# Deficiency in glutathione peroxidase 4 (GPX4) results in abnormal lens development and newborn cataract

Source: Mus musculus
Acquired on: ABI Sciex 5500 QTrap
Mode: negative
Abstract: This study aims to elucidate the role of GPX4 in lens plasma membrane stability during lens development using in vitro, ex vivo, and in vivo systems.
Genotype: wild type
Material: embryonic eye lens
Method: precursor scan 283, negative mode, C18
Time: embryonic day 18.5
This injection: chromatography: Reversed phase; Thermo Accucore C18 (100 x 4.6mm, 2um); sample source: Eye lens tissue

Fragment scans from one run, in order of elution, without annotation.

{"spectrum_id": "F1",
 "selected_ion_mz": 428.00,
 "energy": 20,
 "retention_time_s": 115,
 "peak_mz": [427.94, 173.05, 169.01, 407.90, 172.16, 367.97, 152.98, 319.96, 359.91, 327.97, 387.98, 384.10, 258.02, 195.02, 240.14, 131.20, 214.10, 381.98, 383.91, 143.03, 153.28, 170.98, 300.04, 304.02, 171.20, 191.02, 339.98, 365.16],
 "y": [100, 75, 62, 59, 48, 31, 27, 27, 27, 23, 23, 20, 17, 14, 14, 13, 8, 8, 8, 7, 7, 7, 7, 7, 6, 6, 6, 6]}

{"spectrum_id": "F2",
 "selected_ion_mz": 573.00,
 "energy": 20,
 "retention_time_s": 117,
 "peak_mz": [572.89, 472.94, 349.02, 552.90, 532.85, 324.95, 428.88, 364.91, 368.92, 448.90, 452.94, 388.99, 486.88, 337.03, 432.86, 512.84, 408.93, 329.09, 363.14, 554.95, 332.94, 424.99, 384.95, 404.96, 573.15, 310.00, 335.02, 340.99],
 "y": [100, 94, 73, 67, 59, 56, 56, 54, 54, 47, 46, 41, 41, 40, 40, 40, 37, 32, 31, 31, 30, 30, 28, 27, 27, 26, 26, 26]}

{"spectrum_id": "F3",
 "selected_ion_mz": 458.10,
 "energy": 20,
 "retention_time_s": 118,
 "peak_mz": [457.92, 417.94, 397.94, 378.00, 314.07, 333.97, 181.02, 395.99, 315.95, 309.92, 153.09, 437.86, 366.08, 393.90, 312.04, 330.02, 236.22, 105.05, 353.83, 179.10, 351.95, 116.96, 438.07, 269.95, 357.91, 414.30, 233.94, 274.09],
 "y": [100, 19, 15, 14, 13, 13, 13, 11, 10, 9, 9, 9, 8, 8, 7, 7, 6, 6, 6, 5, 5, 5, 5, 4, 4, 4, 4, 4]}

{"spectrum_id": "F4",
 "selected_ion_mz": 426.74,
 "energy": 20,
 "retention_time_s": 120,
 "peak_mz": [426.91, 406.93, 386.95, 366.98, 346.93, 342.96, 303.01, 323.01, 283.02, 352.82, 306.96, 359.00, 318.98, 298.93, 354.80, 326.95, 339.00, 313.01, 408.95, 320.97, 258.98, 362.98, 278.96, 305.00, 262.98, 172.09, 233.00, 360.94],
 "y": [100, 35, 30, 25, 24, 24, 13, 11, 9, 8, 8, 8, 8, 7, 7, 6, 6, 6, 6, 6, 5, 5, 5, 5, 4, 4, 4, 4]}

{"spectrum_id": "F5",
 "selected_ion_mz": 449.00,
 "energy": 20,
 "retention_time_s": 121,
 "peak_mz": [448.99, 408.93, 325.01, 304.99, 388.95, 428.85, 368.95, 344.94, 385.18, 341.01, 301.00, 342.95, 262.91, 412.78, 264.98, 247.15, 215.07, 382.92, 430.93, 113.02, 336.95, 360.91, 380.92, 429.52, 378.85, 140.96, 178.95, 250.97],
 "y": [100, 25, 25, 25, 22, 21, 13, 12, 10, 9, 8, 8, 8, 7, 7, 6, 5, 5, 5, 4, 4, 4, 4, 4, 3, 3, 3, 3]}

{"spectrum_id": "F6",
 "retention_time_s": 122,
 "peak_mz": [456.00, 474.14, 560.80],
 "y": [100, 87, 13]}

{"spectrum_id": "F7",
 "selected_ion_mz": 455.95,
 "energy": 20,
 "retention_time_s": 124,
 "peak_mz": [283.10, 455.89, 312.01, 435.95, 415.94, 331.98, 395.88, 359.95, 172.12, 291.92, 335.97, 330.09],
 "y": [100, 46, 12, 10, 9, 9, 7, 5, 4, 4, 4, 4]}

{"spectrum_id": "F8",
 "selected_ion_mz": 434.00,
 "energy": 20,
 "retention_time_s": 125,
 "peak_mz": [433.97, 172.10, 215.16, 173.16, 214.15, 393.95, 373.92, 413.92, 310.02, 347.91, 353.95, 365.86, 197.06, 385.85, 289.90, 304.94, 337.90, 131.04, 143.01, 156.05, 164.09, 179.07, 230.01, 246.03, 330.00, 255.99, 350.03, 375.79],
 "y": [100, 56, 44, 43, 38, 38, 37, 26, 18, 14, 13, 13, 11, 9, 8, 7, 7, 7, 7, 6, 6, 6, 6, 6, 6, 5, 5, 5]}

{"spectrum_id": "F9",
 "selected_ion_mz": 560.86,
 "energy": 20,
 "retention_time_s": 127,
 "peak_mz": [560.89, 540.91, 396.96, 416.88, 376.91, 301.06, 313.10, 400.92, 337.05, 307.01, 338.95, 357.04, 476.84, 327.05, 484.83, 316.93, 349.02, 367.00, 480.87, 363.10, 496.91, 500.98, 492.85, 344.92, 404.87, 440.84, 520.88, 353.29],
 "y": [100, 44, 37, 35, 33, 29, 29, 27, 25, 22, 22, 22, 20, 19, 19, 17, 17, 17, 17, 16, 16, 15, 14, 13, 13, 13, 13, 13]}

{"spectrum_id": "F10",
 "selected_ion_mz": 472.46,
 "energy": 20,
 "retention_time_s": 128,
 "peak_mz": [348.97, 432.89, 328.97, 412.92, 452.90, 301.01, 352.94, 392.88, 368.94, 336.91, 316.95, 454.86, 309.14, 372.96, 370.93, 366.92, 306.97, 318.86, 357.02, 428.91, 354.91, 472.30, 334.87, 346.91, 288.95, 434.84, 364.90, 408.84],
 "y": [100, 88, 80, 71, 64, 58, 49, 49, 48, 44, 39, 34, 32, 31, 29, 27, 25, 24, 24, 24, 22, 22, 21, 20, 16, 15, 14, 14]}

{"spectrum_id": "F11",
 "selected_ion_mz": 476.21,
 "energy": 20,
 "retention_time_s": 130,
 "peak_mz": [475.92, 415.90, 455.90, 351.97, 339.98, 218.99, 412.79, 395.94, 180.96, 199.04, 349.96, 410.05, 172.05, 311.98, 435.89, 341.98, 303.04, 329.99, 214.16, 332.04, 430.10, 336.01, 137.12, 436.07, 457.85, 408.72, 457.00, 215.15],
 "y": [100, 42, 23, 21, 21, 19, 19, 18, 17, 17, 17, 16, 15, 15, 14, 14, 14, 13, 12, 12, 11, 10, 9, 9, 9, 8, 8, 7]}

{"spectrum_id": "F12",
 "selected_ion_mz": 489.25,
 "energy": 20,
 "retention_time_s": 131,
 "peak_mz": [488.91, 408.91, 468.92, 309.05, 448.91, 428.92, 344.99, 305.02, 320.97, 324.98, 323.00, 368.91, 400.89, 422.88, 307.02, 312.99, 361.08, 364.95, 403.03, 298.99, 358.90, 316.96, 283.12, 440.95, 382.93, 363.00, 300.95, 388.87],
 "y": [100, 36, 33, 28, 28, 25, 24, 17, 17, 16, 16, 12, 12, 11, 10, 10, 10, 10, 10, 9, 9, 9, 8, 8, 7, 7, 7, 6]}
